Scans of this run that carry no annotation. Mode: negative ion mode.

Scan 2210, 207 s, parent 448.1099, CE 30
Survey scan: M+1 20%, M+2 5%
mz,intensity
61.9870,100

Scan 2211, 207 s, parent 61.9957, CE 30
mz,intensity
61.9870,100

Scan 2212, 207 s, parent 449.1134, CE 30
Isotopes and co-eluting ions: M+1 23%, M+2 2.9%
mz,intensity
61.9870,100
62.9842,2

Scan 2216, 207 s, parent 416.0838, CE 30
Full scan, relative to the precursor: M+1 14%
mz,intensity
61.9870,100

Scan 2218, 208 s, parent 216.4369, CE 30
mz,intensity
59.0042,22
61.9871,26
124.8904,93
188.8938,100

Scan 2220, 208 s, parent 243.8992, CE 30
mz,intensity
61.9870,100
151.9132,2
197.9060,41
243.8994,37

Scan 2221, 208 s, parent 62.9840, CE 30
mz,intensity
62.9841,100
62.9909,30

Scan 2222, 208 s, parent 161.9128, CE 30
mz,intensity
61.9870,3
115.9196,100
161.9128,33

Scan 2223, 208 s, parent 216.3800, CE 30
mz,intensity
61.9872,27
124.8903,53
136.9336,23
156.8422,23
188.8947,100

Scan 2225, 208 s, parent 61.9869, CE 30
mz,intensity
61.9870,100

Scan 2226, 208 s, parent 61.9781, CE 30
mz,intensity
61.9870,100

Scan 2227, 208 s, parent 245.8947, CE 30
mz,intensity
61.9870,100
199.9013,37
245.8949,39

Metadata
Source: Arabidopsis thaliana
Instrument: Thermo Q Exactive HF hybrid Orbitrap
Method: HILIC amide, negative mode
Material: plant tissue
Dataset: Arabidopsis Nit1 knockout metabolomics
